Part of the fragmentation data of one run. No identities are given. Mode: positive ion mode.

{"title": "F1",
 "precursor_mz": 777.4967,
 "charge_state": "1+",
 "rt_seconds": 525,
 "mz": [777.4938, 777.6147, 777.6705],
 "i": [999, 28, 26]}

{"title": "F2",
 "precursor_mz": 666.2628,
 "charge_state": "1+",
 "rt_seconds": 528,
 "mz": [86.0960, 89.0592, 104.1064, 124.9993, 133.0851, 184.0726, 235.1262, 258.1097, 279.1944, 323.2558, 337.2718, 520.3369, 538.3513],
 "i": [41, 12, 334, 15, 13, 999, 33, 16, 40, 32, 12, 49, 31]}

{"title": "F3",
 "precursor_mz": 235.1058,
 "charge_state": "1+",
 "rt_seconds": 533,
 "mz": [111.0531, 151.0385, 152.0417, 235.1054],
 "i": [201, 509, 27, 999]}

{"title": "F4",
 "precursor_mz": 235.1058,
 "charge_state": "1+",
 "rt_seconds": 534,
 "mz": [111.0531, 151.0385, 152.0418, 235.1054],
 "i": [177, 467, 12, 999]}

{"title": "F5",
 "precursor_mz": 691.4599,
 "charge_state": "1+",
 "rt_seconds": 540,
 "mz": [104.1067, 691.4572],
 "i": [6, 999]}

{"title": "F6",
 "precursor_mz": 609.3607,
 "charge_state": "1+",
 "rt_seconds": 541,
 "mz": [104.1064, 184.0725, 609.3581],
 "i": [7, 115, 999]}

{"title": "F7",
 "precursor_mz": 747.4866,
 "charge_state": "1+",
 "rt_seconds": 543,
 "mz": [713.4370, 747.4833],
 "i": [10, 999]}

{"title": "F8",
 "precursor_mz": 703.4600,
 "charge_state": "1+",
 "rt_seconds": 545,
 "mz": [104.1064, 184.0727, 669.4180, 673.4443, 703.4578],
 "i": [14, 17, 12, 6, 999]}

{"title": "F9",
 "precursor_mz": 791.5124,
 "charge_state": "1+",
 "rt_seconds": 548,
 "mz": [757.4684, 761.4913, 791.5101],
 "i": [15, 5, 999]}

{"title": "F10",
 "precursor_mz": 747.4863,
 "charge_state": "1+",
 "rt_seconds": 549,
 "mz": [621.3568, 622.3593, 713.4435, 717.4626, 747.4834],
 "i": [34, 6, 18, 5, 999]}

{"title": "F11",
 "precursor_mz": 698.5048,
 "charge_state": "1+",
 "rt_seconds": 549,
 "mz": [70.9940, 104.1066, 132.1007, 148.1019, 149.1890, 174.8761, 277.9757, 305.2445, 323.2553, 336.2211, 376.2531, 444.4806, 473.8192, 566.0870, 638.0679, 650.1470, 681.4474],
 "i": [284, 759, 492, 263, 251, 261, 268, 237, 999, 265, 293, 256, 225, 257, 257, 247, 248]}

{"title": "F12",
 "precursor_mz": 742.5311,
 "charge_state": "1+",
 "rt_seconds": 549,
 "mz": [72.9474, 88.8744, 90.0487, 96.0000, 104.1064, 132.1024, 172.9151, 182.8437, 269.1633, 323.2578, 344.7182, 432.1498, 441.8106, 475.1400, 575.3467, 600.6174, 615.6998, 668.4302],
 "i": [237, 265, 245, 235, 999, 505, 269, 413, 264, 301, 241, 265, 395, 249, 320, 292, 279, 280]}

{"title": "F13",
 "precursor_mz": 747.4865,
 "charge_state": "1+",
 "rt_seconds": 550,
 "mz": [57.9452, 65.9887, 111.0960, 152.1664, 178.0038, 266.7855, 283.9013, 481.7481, 540.1253, 621.3576, 655.3909, 713.4410, 714.4336, 717.4606, 718.4624, 719.0836, 747.4826],
 "i": [7, 8, 7, 7, 8, 7, 8, 8, 9, 51, 21, 251, 17, 14, 21, 8, 999]}

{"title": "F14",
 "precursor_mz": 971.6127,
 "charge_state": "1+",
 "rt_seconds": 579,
 "mz": [248.1595, 909.5129, 971.6076],
 "i": [5, 5, 999]}

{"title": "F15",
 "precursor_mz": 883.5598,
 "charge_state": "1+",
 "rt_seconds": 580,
 "mz": [883.5565, 883.7037, 883.7692],
 "i": [999, 45, 40]}

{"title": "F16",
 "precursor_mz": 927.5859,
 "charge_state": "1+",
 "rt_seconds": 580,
 "mz": [122.8561, 132.0455, 142.0744, 153.9197, 178.1285, 183.9276, 184.0726, 227.1992, 232.0056, 398.0761, 506.8554, 513.7354, 547.4542, 581.7602, 927.5813],
 "i": [6, 6, 5, 5, 6, 5, 13, 6, 6, 6, 5, 6, 8, 5, 999]}

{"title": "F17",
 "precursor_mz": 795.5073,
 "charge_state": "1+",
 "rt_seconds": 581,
 "mz": [795.5048],
 "i": [999]}

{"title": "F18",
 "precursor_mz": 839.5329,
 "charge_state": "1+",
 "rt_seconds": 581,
 "mz": [839.5298, 839.6639, 839.7291],
 "i": [999, 46, 39]}

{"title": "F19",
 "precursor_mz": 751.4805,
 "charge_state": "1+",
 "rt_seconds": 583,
 "mz": [751.4777],
 "i": [999]}

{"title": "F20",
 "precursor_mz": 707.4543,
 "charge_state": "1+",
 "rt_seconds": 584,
 "mz": [707.4526],
 "i": [999]}

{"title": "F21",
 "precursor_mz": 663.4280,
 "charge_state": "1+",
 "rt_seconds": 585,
 "mz": [663.4257],
 "i": [999]}

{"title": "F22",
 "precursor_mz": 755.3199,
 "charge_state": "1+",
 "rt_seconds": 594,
 "mz": [397.1045, 503.2792, 517.2938, 627.4052, 716.4597, 717.4717, 718.4767, 719.4805],
 "i": [11, 34, 14, 999, 31, 117, 62, 31]}

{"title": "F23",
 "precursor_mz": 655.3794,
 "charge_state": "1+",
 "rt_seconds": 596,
 "mz": [323.0858, 367.1116, 411.1377, 455.1640, 456.1674, 487.3598, 513.3745, 514.3781, 527.3536, 528.3579, 549.3141, 557.4000, 575.4111, 576.4144, 577.4177, 637.3661, 638.3712, 655.3774],
 "i": [63, 118, 64, 579, 116, 37, 150, 55, 52, 44, 36, 34, 999, 367, 56, 97, 35, 891]}

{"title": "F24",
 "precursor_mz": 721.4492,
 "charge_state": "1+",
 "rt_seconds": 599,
 "mz": [80.9584, 96.9739, 124.9991, 125.0363, 168.8912, 214.0208, 384.7090, 501.8447, 619.4336, 630.6227, 702.3153],
 "i": [396, 453, 491, 467, 397, 453, 428, 452, 999, 404, 775]}

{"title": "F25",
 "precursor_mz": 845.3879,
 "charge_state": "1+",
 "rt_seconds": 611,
 "mz": [287.8469, 329.3930, 691.5325, 717.4730, 720.8047, 796.1197, 843.5444],
 "i": [221, 200, 207, 999, 200, 295, 263]}

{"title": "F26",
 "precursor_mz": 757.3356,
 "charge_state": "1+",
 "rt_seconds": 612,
 "mz": [629.4202, 630.4236, 631.4263],
 "i": [333, 999, 204]}

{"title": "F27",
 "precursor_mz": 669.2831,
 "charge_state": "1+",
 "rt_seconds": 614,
 "mz": [375.1967, 542.3718, 543.3748],
 "i": [19, 999, 213]}

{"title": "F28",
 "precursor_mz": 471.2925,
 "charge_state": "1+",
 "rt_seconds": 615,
 "mz": [88.0735, 89.0575, 133.0855, 227.1997, 228.2031, 270.2781, 271.2814, 275.0874],
 "i": [57, 69, 56, 986, 300, 999, 396, 52]}

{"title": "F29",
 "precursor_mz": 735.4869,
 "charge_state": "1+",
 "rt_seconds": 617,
 "mz": [372.2310, 471.3026, 735.4838],
 "i": [9, 13, 999]}

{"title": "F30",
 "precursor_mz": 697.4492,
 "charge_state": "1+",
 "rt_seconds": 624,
 "mz": [619.4341, 697.4473],
 "i": [8, 999]}

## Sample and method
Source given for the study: environmental samples
Instrument: LTQ Orbitrap Elite
Sample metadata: site: Imperial Beach; setting: surf zone; method: LC-MS/MS positive mode, LTQ Orbitrap Elite; latitude and longitude as deposited: 32.58 N, 117.13 W; material: seawater or river water; extract: PPL solid-phase extraction
Study: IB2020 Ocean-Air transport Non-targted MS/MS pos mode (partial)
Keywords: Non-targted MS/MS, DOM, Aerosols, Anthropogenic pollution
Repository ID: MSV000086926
